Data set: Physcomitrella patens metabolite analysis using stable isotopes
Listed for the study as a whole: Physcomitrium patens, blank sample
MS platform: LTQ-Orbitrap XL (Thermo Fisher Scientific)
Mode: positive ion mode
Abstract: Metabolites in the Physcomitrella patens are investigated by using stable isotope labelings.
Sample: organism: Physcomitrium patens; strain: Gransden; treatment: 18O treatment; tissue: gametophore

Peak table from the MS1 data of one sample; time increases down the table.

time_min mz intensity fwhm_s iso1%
15.65 422.089 3.2e4 12 -
15.65 170.417 3.2e4 11 -
15.65 188.610 3.2e4 12 -
15.65 188.614 3.1e4 14 -
15.65 188.646 3.1e4 16 -
15.65 188.650 2.8e4 14 -
15.65 188.606 2.7e4 14 -
15.65 340.038 2.6e4 12 -
15.65 578.155 2.5e4 12 -
15.65 578.115 2.4e4 14 -
15.65 188.653 2.3e4 14 -
15.65 281.233 2.2e4 9 -
15.65 182.165 2.2e4 12 -
15.65 169.902 2.2e4 12 -
15.65 340.286 2.1e4 9 -
15.65 194.165 2.1e4 10 -
15.65 188.657 2.0e4 12 -
15.68 483.342 4.4e4 23 -
15.68 578.077 3.2e4 12 -
15.70 298.150 8.8e4 9 15
15.70 281.123 2.8e4 11 -
15.70 195.648 2.0e4 9 -
15.73 414.161 1.1e5 8 16
15.73 196.151 6.2e4 9 31
15.73 386.181 4.0e4 8 -
15.73 379.124 2.6e4 10 -
15.73 403.311 2.3e4 26 -
15.73 610.224 2.3e4 23 -
15.73 288.171 2.0e4 8 -
15.76 460.158 4.4e4 8 -
15.76 462.162 2.6e4 11 -
15.78 390.122 1.1e5 7 17
15.78 242.085 3.7e4 8 -
15.81 180.144 2.7e4 10 -
15.84 316.085 3.8e4 9 -
15.84 377.286 2.4e4 26 -
15.87 170.156 5.8e4 9 -
15.87 361.077 4.3e4 9 -
15.87 280.230 2.7e4 18 -
15.87 479.187 2.2e4 9 -
15.87 406.134 2.0e4 11 -
15.90 377.648 3.2e4 7 -
15.90 404.607 3.1e4 7 30
15.90 771.315 2.8e4 9 -
15.90 398.148 2.1e4 7 -
15.93 243.183 4.9e4 7 -
15.93 298.150 2.8e4 11 -
15.96 382.135 2.6e4 9 -
15.99 392.110 5.8e4 11 -
15.99 262.129 4.3e4 9 -
15.99 180.138 3.9e4 9 -
15.99 730.406 3.8e4 7 24
16.02 315.119 1.5e5 9 16
16.02 466.169 1.1e5 9 19
16.02 317.123 9.4e4 9 14
16.02 147.044 4.8e4 11 -
16.02 487.047 3.3e4 7 -
16.02 396.101 3.2e4 9 -
16.02 180.144 3.0e4 9 -
16.02 144.048 2.5e4 9 -
16.02 149.048 2.1e4 9 -
16.02 348.111 2.1e4 7 -
16.05 392.091 5.9e4 8 18
16.05 359.281 4.7e4 11 19
16.05 325.296 4.4e4 12 18
16.05 163.152 2.9e4 12 15
16.08 302.196 5.4e4 10 -
16.12 273.779 7.6e4 9 33
16.12 158.961 6.1e4 502 -
16.12 410.165 6.0e4 11 -
16.16 271.093 4.1e4 9 -
16.16 312.165 2.5e4 14 -
16.16 273.097 2.3e4 9 -
16.20 173.136 1.5e5 10 20
16.20 360.165 1.2e5 12 17
16.20 368.155 6.3e4 12 17
16.20 362.170 4.2e4 12 -
16.20 315.108 2.9e4 12 -
16.20 236.678 2.7e4 10 -
16.24 428.302 2.4e4 12 -
16.24 214.655 2.3e4 12 24
16.24 370.134 2.0e4 12 -
16.32 180.143 9.1e4 10 -
16.37 327.190 1.4e5 11 16
16.37 325.186 1.2e5 11 17
16.37 141.959 9.1e4 18 -
16.37 329.194 4.7e4 9 -
16.37 372.248 4.5e4 9 -
16.37 370.244 3.5e4 9 -
16.43 456.154 3.5e4 17 -
16.46 300.207 1.1e5 11 20
16.46 244.144 1.0e5 11 14
16.46 286.191 7.8e4 9 19
16.46 272.212 5.0e4 11 21
16.46 422.276 4.7e4 11 18
16.46 395.257 3.4e4 11 23
16.46 434.129 2.4e4 9 -
16.49 355.149 4.9e4 9 15
16.49 372.175 3.8e4 9 -
16.49 468.171 3.1e4 9 -
